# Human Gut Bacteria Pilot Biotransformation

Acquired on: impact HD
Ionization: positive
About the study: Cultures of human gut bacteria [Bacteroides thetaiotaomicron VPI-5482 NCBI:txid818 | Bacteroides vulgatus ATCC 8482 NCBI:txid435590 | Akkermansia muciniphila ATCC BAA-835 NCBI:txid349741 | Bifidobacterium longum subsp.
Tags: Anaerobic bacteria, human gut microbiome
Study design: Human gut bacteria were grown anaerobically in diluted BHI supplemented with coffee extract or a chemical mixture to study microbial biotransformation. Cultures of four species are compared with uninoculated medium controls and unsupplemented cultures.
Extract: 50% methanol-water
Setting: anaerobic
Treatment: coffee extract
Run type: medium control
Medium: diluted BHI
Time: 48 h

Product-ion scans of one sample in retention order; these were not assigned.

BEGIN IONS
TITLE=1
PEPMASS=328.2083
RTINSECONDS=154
70.011 44
72.028 10
84.031 6
86.047 12
110.028 6
120.039 5
129.063 9
136.037 4
169.101 26
170.104 3
183.119 8
185.135 3
197.100 5
215.113 20
229.131 100
230.133 11
231.142 2
244.144 2
END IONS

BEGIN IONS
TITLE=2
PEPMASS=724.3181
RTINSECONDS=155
120.039 12
157.063 12
167.048 11
185.062 28
217.056 35
235.085 12
244.107 10
253.097 20
288.101 24
314.138 17
332.147 13
419.181 10
428.206 9
437.196 100
438.199 25
508.237 19
619.273 10
724.320 18
END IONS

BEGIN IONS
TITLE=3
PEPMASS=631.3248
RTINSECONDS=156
129.063 3
147.041 9
227.086 7
229.131 14
240.112 5
244.107 56
245.109 8
255.088 9
272.116 10
369.180 4
375.170 4
387.192 5
391.188 6
403.166 3
518.236 9
614.297 10
615.300 3
631.325 100
END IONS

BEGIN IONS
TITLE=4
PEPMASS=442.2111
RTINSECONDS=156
86.047 63
102.010 42
110.028 80
116.028 41
129.063 67
140.033 36
155.047 67
203.076 89
212.077 59
217.056 52
230.115 71
235.096 44
244.107 35
245.055 74
253.107 41
283.158 43
357.169 100
405.193 44
END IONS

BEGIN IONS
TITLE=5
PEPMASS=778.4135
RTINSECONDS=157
127.047 9
155.047 19
187.078 9
244.107 4
268.109 7
325.136 7
325.172 6
345.164 4
357.164 16
394.235 8
422.231 11
454.223 63
455.226 16
511.247 33
512.250 9
535.284 4
592.308 9
778.414 100
END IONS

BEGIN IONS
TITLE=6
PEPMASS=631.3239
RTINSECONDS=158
70.011 3
147.040 3
183.094 4
213.061 4
227.089 7
229.131 18
244.107 22
255.087 11
272.116 12
358.142 4
375.170 4
386.139 4
403.167 4
415.210 6
518.236 11
614.298 12
615.300 4
631.324 100
END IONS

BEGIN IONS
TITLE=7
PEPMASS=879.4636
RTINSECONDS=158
155.047 7
187.079 5
268.110 5
325.137 5
357.164 12
454.223 85
455.226 20
489.230 5
505.272 4
511.247 47
512.250 12
523.284 11
604.298 18
605.301 5
693.358 7
721.391 12
722.395 5
879.464 100
END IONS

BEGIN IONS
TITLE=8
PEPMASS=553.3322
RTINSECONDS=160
70.011 11
120.040 15
136.038 21
147.040 18
155.048 3
169.101 4
183.119 16
197.101 4
211.118 28
212.120 4
227.078 7
244.107 100
245.091 82
246.095 7
283.126 13
310.197 5
343.184 4
553.333 10
END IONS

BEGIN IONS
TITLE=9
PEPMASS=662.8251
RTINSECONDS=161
110.028 26
116.028 23
203.075 69
231.074 36
235.096 11
244.107 10
245.054 16
253.108 24
302.155 8
346.111 28
475.162 19
547.779 11
591.293 8
605.293 21
605.792 13
609.336 8
622.331 8
662.826 100
END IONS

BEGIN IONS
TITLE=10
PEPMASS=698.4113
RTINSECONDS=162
70.012 8
171.081 8
183.119 32
199.080 8
211.118 47
217.093 62
218.096 7
268.146 23
294.164 18
312.176 100
313.179 16
318.151 42
381.240 7
383.218 14
482.293 26
510.287 7
528.300 54
529.303 14
END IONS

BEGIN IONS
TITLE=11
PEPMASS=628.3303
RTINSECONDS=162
70.011 6
127.047 6
155.047 24
186.094 22
187.042 9
229.132 8
243.112 15
244.109 6
256.107 6
272.116 6
284.106 46
285.110 8
302.120 6
318.151 7
397.198 6
415.211 100
416.214 21
614.297 6
END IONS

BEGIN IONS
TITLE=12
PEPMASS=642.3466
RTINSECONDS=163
70.011 8
115.044 12
118.044 5
143.081 7
198.096 21
226.094 83
227.097 10
229.094 5
258.088 7
355.149 39
356.151 8
357.164 14
375.177 10
454.223 5
455.208 16
472.235 100
473.238 24
525.264 6
END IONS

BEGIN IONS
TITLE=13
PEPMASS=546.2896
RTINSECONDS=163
70.011 14
116.028 15
129.062 6
136.038 14
143.081 13
171.044 7
171.081 8
183.119 11
211.119 6
216.073 6
233.105 100
234.108 17
261.103 52
262.106 9
268.147 7
279.116 25
300.176 6
376.177 22
END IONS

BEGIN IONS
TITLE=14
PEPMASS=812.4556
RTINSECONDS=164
183.119 12
186.058 8
211.118 20
217.093 35
244.107 7
285.138 15
286.123 8
294.164 14
312.176 83
313.179 15
318.151 36
383.182 9
496.273 8
528.300 100
529.303 29
596.341 7
597.325 38
598.328 12
END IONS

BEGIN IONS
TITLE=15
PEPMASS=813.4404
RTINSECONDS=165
183.119 17
211.118 26
217.093 42
244.107 66
294.164 18
312.176 86
313.179 15
318.151 41
321.166 16
383.182 13
440.243 26
496.272 13
517.299 19
528.300 100
529.303 28
597.323 58
598.327 19
813.440 28
END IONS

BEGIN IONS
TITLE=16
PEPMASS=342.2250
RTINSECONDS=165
70.011 23
86.047 13
110.028 2
183.119 8
211.118 2
229.131 100
230.134 12
END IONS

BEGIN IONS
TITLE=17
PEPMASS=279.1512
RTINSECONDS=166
70.011 15
72.028 11
84.031 29
86.047 23
98.929 8
103.009 10
108.001 12
110.029 5
120.040 100
121.042 9
124.046 18
129.063 73
130.065 5
155.975 6
183.119 8
204.017 10
229.129 17
256.145 8
END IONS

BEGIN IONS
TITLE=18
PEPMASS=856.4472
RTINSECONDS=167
186.094 8
214.093 5
284.106 47
285.110 6
369.202 17
397.199 47
398.201 10
468.276 6
496.272 25
497.232 6
497.275 6
610.319 11
611.321 4
643.331 100
644.334 36
645.336 7
709.392 8
856.447 22
END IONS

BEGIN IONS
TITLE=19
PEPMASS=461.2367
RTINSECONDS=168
70.011 13
86.047 3
101.025 5
104.008 4
113.029 2
120.040 2
157.063 44
158.066 4
183.119 4
205.074 24
206.076 3
229.131 100
230.134 12
END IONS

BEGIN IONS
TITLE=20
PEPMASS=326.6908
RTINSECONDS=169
70.011 30
72.027 14
83.995 5
86.047 24
130.011 25
147.041 54
169.101 50
170.104 5
183.119 9
185.135 44
186.139 5
197.100 17
211.119 9
213.134 28
227.079 27
244.107 100
245.110 12
310.196 10
END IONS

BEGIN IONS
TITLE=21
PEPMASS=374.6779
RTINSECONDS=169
70.011 15
86.047 14
102.010 9
104.008 10
120.040 12
129.063 15
130.047 10
147.077 29
167.049 75
185.063 37
215.113 10
217.108 29
226.131 12
233.072 22
243.112 13
244.143 100
245.107 11
245.146 12
END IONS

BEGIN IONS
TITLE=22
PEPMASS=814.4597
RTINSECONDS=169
216.098 6
229.131 10
244.107 100
245.109 12
291.152 15
293.169 11
321.166 25
388.213 6
418.227 8
440.243 35
441.246 10
487.287 22
488.290 6
517.299 27
518.302 10
730.419 6
742.418 6
760.429 11
END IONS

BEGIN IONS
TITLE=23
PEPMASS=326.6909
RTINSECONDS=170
70.011 39
72.028 17
86.047 28
129.063 8
130.011 27
147.041 49
169.101 55
170.105 6
183.118 10
185.135 44
186.139 7
197.101 21
211.118 11
213.134 28
227.079 24
244.107 100
245.110 12
310.197 9
END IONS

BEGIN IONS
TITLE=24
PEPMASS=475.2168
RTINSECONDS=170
70.011 15
86.047 4
104.008 4
110.028 3
120.040 3
129.063 5
143.045 3
143.081 3
153.031 4
159.025 4
171.044 36
172.048 3
183.119 7
219.055 22
229.131 100
230.134 13
302.155 7
320.145 4
END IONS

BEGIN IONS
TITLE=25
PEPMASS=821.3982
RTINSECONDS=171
217.107 7
245.092 100
246.095 12
249.102 15
251.117 11
261.103 11
279.116 26
297.128 8
315.141 9
489.230 52
490.233 14
493.240 16
523.252 16
737.354 15
738.359 7
749.356 6
767.364 17
768.368 7
END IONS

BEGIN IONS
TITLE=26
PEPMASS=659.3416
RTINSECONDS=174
70.011 5
169.065 3
171.081 4
217.108 22
218.111 3
245.092 100
246.095 12
268.146 11
316.151 3
387.229 4
392.172 7
415.225 4
489.230 18
490.233 5
560.271 3
657.341 3
659.342 3
END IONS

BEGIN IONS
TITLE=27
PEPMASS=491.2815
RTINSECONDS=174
70.011 14
120.040 5
136.038 44
137.041 4
183.119 5
199.080 5
217.108 3
227.078 6
229.095 4
229.131 100
230.134 14
235.121 16
236.124 3
245.105 2
263.119 2
344.168 6
END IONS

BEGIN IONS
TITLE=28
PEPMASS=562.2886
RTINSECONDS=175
70.012 10
86.048 4
104.008 12
120.040 3
129.063 4
130.047 5
157.062 3
171.045 3
175.077 10
183.119 5
185.062 21
203.076 14
217.094 3
229.131 100
230.134 13
244.106 3
316.118 4
360.183 7
END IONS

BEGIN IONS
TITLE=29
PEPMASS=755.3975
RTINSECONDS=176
86.047 7
167.049 5
184.078 13
195.048 5
212.077 73
213.080 7
229.131 100
230.134 14
244.107 16
309.135 6
316.136 11
343.185 10
413.195 8
423.216 6
440.244 86
441.247 22
527.243 11
755.398 11
END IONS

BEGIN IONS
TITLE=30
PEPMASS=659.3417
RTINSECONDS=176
70.011 5
120.039 2
169.065 3
171.081 4
217.108 22
218.111 4
229.130 3
245.092 100
246.096 12
268.146 11
387.230 4
392.172 7
415.225 3
489.231 17
490.232 4
560.268 3
657.341 2
659.343 3
END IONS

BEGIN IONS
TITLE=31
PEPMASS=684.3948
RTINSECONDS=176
70.011 6
86.047 13
155.047 5
185.135 6
197.100 7
213.061 8
215.113 18
217.094 7
229.131 6
230.090 96
231.090 10
243.112 100
244.114 14
329.168 9
356.206 54
357.208 10
427.285 6
455.280 12
END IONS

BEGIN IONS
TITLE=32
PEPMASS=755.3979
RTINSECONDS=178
70.011 7
86.047 12
184.078 13
212.077 70
213.080 8
229.131 100
230.134 15
244.107 27
245.093 9
301.134 6
316.135 11
326.157 7
343.185 10
440.243 87
441.246 22
527.242 12
753.448 7
755.401 11
END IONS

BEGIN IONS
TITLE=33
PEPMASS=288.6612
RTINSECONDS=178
70.012 16
86.048 8
95.013 3
110.028 100
111.031 6
116.029 32
138.028 7
155.059 3
158.026 5
178.103 34
179.106 3
183.119 4
206.102 4
223.131 64
224.133 8
243.127 3
251.129 33
252.132 5
END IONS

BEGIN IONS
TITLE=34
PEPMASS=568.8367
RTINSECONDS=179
70.011 5
86.047 2
129.063 6
133.022 5
198.096 2
213.062 11
226.095 13
230.090 100
231.093 12
243.115 2
329.168 3
339.189 10
340.192 2
440.242 2
468.240 21
469.243 6
553.333 3
END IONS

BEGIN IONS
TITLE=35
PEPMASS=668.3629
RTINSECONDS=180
70.011 6
167.048 6
184.078 11
195.047 5
201.096 9
212.077 51
213.080 6
229.131 100
230.134 14
244.107 6
309.131 6
326.158 7
327.156 4
341.170 5
343.185 8
423.216 5
440.243 41
441.246 10
END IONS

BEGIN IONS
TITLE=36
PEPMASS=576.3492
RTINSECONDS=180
70.011 6
110.028 33
116.028 17
138.028 8
178.104 15
183.120 57
184.123 8
211.118 75
212.121 9
223.131 100
224.134 13
229.131 19
251.129 82
252.133 11
326.193 37
327.198 8
461.282 13
576.349 21
END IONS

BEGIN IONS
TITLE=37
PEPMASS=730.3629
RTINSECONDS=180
70.011 8
129.063 6
147.077 10
217.108 23
218.112 4
226.131 15
230.090 3
244.144 100
245.107 6
245.147 14
340.119 21
341.123 4
391.224 5
459.200 5
487.197 4
488.283 14
489.286 4
730.363 100
END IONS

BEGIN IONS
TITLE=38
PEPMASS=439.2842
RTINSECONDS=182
70.011 17
86.047 14
98.014 3
110.028 2
116.028 19
120.040 2
126.015 4
183.119 100
184.123 12
211.118 90
212.121 11
229.131 18
230.134 2
324.214 11
325.218 2
326.193 11
439.285 6
END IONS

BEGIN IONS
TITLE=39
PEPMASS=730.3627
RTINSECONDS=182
70.011 11
129.062 8
147.077 10
217.108 23
218.111 4
226.131 14
229.131 4
230.089 7
244.143 100
245.107 6
245.146 13
340.119 21
341.122 4
391.224 6
459.201 5
488.283 14
489.285 4
730.363 98
END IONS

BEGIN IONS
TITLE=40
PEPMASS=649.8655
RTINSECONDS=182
70.011 7
86.047 7
169.102 4
197.101 4
213.061 7
215.113 5
226.094 8
229.132 6
230.090 100
231.092 13
244.107 29
245.105 4
310.196 5
329.168 5
339.190 4
440.245 8
468.239 10
581.329 6
END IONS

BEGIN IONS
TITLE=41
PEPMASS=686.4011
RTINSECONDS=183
70.011 1
112.044 2
155.047 2
157.075 3
169.076 3
197.075 4
214.104 1
229.131 9
230.091 2
413.220 4
430.248 2
441.218 2
556.288 2
573.313 8
574.316 3
669.374 10
670.377 4
686.401 100
END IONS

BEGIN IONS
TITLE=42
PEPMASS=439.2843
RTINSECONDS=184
70.011 23
86.047 21
110.028 7
116.028 21
120.040 7
126.015 5
129.063 6
136.037 5
169.100 5
183.119 100
184.122 10
185.136 6
211.118 81
212.121 12
229.131 24
324.215 11
326.194 9
439.287 5
END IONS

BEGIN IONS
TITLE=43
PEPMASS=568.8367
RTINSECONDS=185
70.011 6
86.048 3
129.063 6
133.022 5
186.094 2
198.096 3
213.062 11
226.095 16
228.148 2
230.090 100
231.093 12
243.114 3
329.168 3
339.190 11
440.245 2
468.240 21
469.243 6
553.332 2
END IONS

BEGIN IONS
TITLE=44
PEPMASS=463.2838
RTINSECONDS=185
70.011 14
72.028 12
84.031 11
86.047 55
102.009 16
115.043 11
118.045 26
129.063 48
197.100 11
198.096 21
215.114 11
226.094 100
227.097 15
228.148 11
231.146 20
243.115 11
339.190 56
453.276 27
END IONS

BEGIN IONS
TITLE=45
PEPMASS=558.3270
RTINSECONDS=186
70.011 10
126.015 4
136.038 17
155.047 5
171.118 8
183.119 6
195.085 5
199.117 6
217.108 9
235.121 7
244.143 7
245.106 4
263.119 89
264.123 14
337.210 8
360.180 100
361.183 23
365.207 5
END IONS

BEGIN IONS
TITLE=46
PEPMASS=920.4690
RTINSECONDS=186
227.079 12
249.102 12
251.117 8
261.103 10
279.115 26
315.140 8
344.169 100
345.172 18
493.240 18
523.253 20
588.302 67
589.305 23
836.425 18
837.428 9
848.426 9
866.436 21
867.439 11
902.458 10
END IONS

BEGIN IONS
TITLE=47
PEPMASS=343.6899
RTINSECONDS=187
70.011 41
110.028 9
112.044 21
120.040 11
127.046 8
142.061 13
155.047 17
157.075 15
169.077 34
183.119 7
186.105 18
197.076 26
214.104 100
215.106 11
217.109 13
229.131 50
310.183 7
311.168 17
END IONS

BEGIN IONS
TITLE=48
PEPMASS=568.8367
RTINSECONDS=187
70.011 7
86.047 3
129.063 5
133.022 5
183.119 3
198.095 3
213.061 10
226.094 16
229.131 3
230.090 100
231.092 11
243.114 3
329.167 3
339.189 10
356.209 2
468.239 21
469.242 5
553.332 2
END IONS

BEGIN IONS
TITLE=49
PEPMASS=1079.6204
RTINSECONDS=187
200.112 5
228.110 6
308.181 13
325.173 6
409.235 9
427.247 7
537.301 8
620.343 6
636.373 6
638.352 28
639.355 9
764.437 9
852.489 100
853.492 43
854.492 12
865.485 28
866.485 16
1079.619 69
END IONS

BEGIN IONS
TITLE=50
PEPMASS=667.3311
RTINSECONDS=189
116.028 79
120.040 16
167.049 17
185.063 38
217.108 53
226.132 37
227.079 79
233.072 73
244.107 69
245.106 49
261.070 24
341.169 100
342.173 16
441.229 18
479.750 19
537.286 26
537.787 16
633.338 21
END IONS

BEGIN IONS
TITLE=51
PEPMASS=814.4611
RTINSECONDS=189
147.041 5
169.101 6
197.100 7
215.113 4
229.131 4
244.107 100
245.110 16
255.149 9
310.196 4
311.181 8
339.179 5
344.170 4
352.211 6
436.237 8
440.244 27
441.246 6
451.285 7
535.310 4
END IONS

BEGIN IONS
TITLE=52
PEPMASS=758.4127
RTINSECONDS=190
70.011 5
199.080 8
217.108 18
227.079 24
229.094 5
245.106 13
247.107 5
268.146 12
326.157 4
344.169 100
345.172 18
387.229 4
415.226 4
471.218 4
491.245 8
588.302 34
589.304 13
758.413 9
END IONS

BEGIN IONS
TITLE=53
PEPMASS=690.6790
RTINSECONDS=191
120.039 20
195.085 15
226.094 15
229.130 25
269.087 17
323.157 22
331.147 38
364.174 13
380.160 17
397.156 13
428.207 100
429.209 25
485.237 17
638.319 14
673.344 20
682.353 18
682.856 15
687.402 12
END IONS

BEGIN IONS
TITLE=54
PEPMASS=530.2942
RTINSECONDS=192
70.011 10
120.039 8
127.047 36
128.050 3
155.047 51
156.050 5
183.119 4
217.109 3
229.131 100
230.134 13
245.107 2
274.136 3
284.121 7
302.134 5
376.212 3
END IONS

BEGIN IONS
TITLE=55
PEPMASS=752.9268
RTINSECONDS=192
215.114 100
216.116 12
226.094 16
316.172 15
340.148 27
344.169 21
425.243 9
453.240 31
454.241 9
537.300 8
540.276 11
588.302 12
635.352 15
636.344 11
638.352 23
639.355 8
653.364 44
654.366 16
END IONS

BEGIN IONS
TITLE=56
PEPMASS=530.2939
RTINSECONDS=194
70.011 9
120.039 7
127.047 32
128.050 2
155.047 50
156.050 5
183.120 5
217.108 4
229.131 100
230.134 14
245.107 2
274.136 3
284.121 7
302.134 6
376.212 3
399.194 2
END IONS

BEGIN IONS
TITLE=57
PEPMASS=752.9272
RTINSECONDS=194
215.114 100
216.116 12
226.095 16
229.131 20
230.090 9
316.171 14
340.148 27
344.169 14
425.243 9
428.207 9
453.239 26
454.242 9
635.352 12
636.345 10
638.351 24
639.354 8
653.363 39
654.367 13
END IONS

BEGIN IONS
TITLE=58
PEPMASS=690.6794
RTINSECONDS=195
70.012 7
120.040 8
167.049 6
212.077 17
217.057 21
229.131 100
230.134 16
251.128 7
288.101 9
323.157 6
331.148 12
428.206 30
429.209 7
440.243 20
441.246 6
534.217 15
647.306 7
673.345 6
END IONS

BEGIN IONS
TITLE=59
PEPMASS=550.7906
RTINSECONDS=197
70.011 10
133.022 5
136.038 20
155.047 13
183.119 13
213.061 13
217.108 12
230.090 100
231.093 11
235.121 18
245.107 12
252.113 10
263.119 11
337.210 32
338.213 7
365.207 24
366.210 6
399.193 9
END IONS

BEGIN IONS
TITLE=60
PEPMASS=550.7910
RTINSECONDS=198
70.012 10
133.023 6
136.038 21
155.046 11
183.119 14
213.061 11
217.109 14
229.131 7
230.090 100
231.092 13
235.121 18
245.106 12
252.113 10
263.119 11
337.210 34
338.214 7
365.206 24
399.193 8
END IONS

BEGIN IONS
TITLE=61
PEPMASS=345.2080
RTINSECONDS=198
70.011 41
86.047 10
110.028 100
112.044 8
116.028 9
138.029 11
169.076 12
178.103 25
183.119 10
186.105 8
197.076 8
214.104 35
223.131 100
224.134 16
229.131 50
230.135 8
251.129 95
252.131 15
END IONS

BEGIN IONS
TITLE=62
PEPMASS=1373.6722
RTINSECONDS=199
212.078 17
229.130 36
230.091 14
440.244 91
441.246 16
534.217 17
553.332 20
594.325 22
647.306 10
821.337 21
906.421 10
916.406 18
917.425 10
934.424 100
935.427 38
936.430 15
1145.519 12
1373.671 70
END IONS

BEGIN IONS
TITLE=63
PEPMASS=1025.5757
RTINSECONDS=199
245.093 6
342.169 8
373.162 6
455.259 15
486.262 5
583.323 36
584.325 13
653.403 9
654.405 4
682.396 15
683.399 7
781.465 39
782.467 18
783.473 5
827.436 100
828.438 46
829.442 14
1025.576 59
END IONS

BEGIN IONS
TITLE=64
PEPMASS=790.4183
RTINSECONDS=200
120.040 8
136.037 7
155.047 10
217.108 6
229.131 49
230.134 7
233.105 15
245.106 7
261.103 20
286.158 23
383.219 100
384.221 20
408.183 9
505.239 6
530.294 16
562.264 6
627.350 7
790.418 83
END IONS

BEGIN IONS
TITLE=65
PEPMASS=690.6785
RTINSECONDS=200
120.040 32
195.085 15
212.114 14
226.094 19
229.131 66
230.090 26
244.107 16
251.129 27
269.088 18
323.157 28
331.147 42
380.162 20
428.207 100
429.208 21
439.285 16
485.237 17
673.341 23
682.353 18
END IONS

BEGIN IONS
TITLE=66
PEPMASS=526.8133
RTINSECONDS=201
70.011 13
86.047 10
155.047 5
169.101 5
171.081 5
183.119 6
229.131 100
230.134 14
240.137 3
313.677 7
342.191 4
376.208 4
398.738 4
410.242 4
441.758 8
442.258 5
523.332 5
526.816 3
END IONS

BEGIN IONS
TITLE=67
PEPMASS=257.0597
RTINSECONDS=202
95.002 71
98.929 52
101.905 14
107.005 81
116.944 37
120.988 12
121.023 12
123.003 100
124.008 8
134.958 23
135.005 41
136.986 30
152.972 15
163.006 51
176.958 7
194.972 16
199.048 15
255.043 8
END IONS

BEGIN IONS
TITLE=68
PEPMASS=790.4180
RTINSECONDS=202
120.039 9
136.037 6
155.047 8
217.107 5
229.131 49
230.133 6
233.105 13
245.105 7
261.103 19
286.159 20
383.218 100
384.222 19
408.182 8
505.240 5
530.294 14
531.298 5
627.351 8
790.418 73
END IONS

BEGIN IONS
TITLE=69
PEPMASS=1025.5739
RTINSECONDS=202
213.096 11
229.131 8
245.093 7
341.166 8
342.169 12
373.160 8
455.259 12
583.322 34
584.323 12
653.404 9
682.396 16
683.398 7
781.464 38
782.468 18
827.435 100
828.438 45
829.443 15
1025.574 64
END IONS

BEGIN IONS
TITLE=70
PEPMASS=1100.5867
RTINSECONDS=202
217.106 12
229.131 14
230.090 18
263.117 11
337.209 17
365.207 41
428.204 21
440.244 11
527.279 14
594.324 100
595.327 30
596.331 10
609.334 13
838.450 40
839.448 19
871.480 17
872.481 10
1100.586 86
END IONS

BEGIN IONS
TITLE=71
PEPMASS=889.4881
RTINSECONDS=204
217.108 9
229.131 23
230.135 3
235.121 3
245.106 10
263.119 9
286.158 10
360.180 9
383.219 100
384.222 21
399.193 6
507.256 4
530.295 5
627.351 41
628.354 16
629.358 3
790.420 4
889.489 27
END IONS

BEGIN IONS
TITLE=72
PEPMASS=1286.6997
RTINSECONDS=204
307.146 11
342.170 11
344.169 8
455.260 16
472.234 17
583.323 62
584.325 19
859.480 8
889.489 34
890.493 15
926.506 100
927.510 50
928.510 14
1202.659 9
1214.662 9
1232.668 25
1233.670 14
1268.692 10
END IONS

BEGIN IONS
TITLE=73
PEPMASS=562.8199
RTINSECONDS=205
70.012 20
118.045 18
171.117 84
199.080 52
199.116 38
227.078 67
229.094 23
245.105 29
292.149 26
326.157 21
342.168 45
344.169 100
345.172 18
427.262 22
455.259 68
472.287 34
486.266 19
555.327 20
END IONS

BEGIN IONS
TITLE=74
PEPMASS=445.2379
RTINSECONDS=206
70.011 17
127.047 10
136.038 100
137.042 11
155.047 30
173.098 8
217.108 40
218.112 8
229.131 73
230.134 9
235.121 42
245.106 35
263.120 13
286.158 27
302.134 7
383.218 41
384.221 9
399.194 24
END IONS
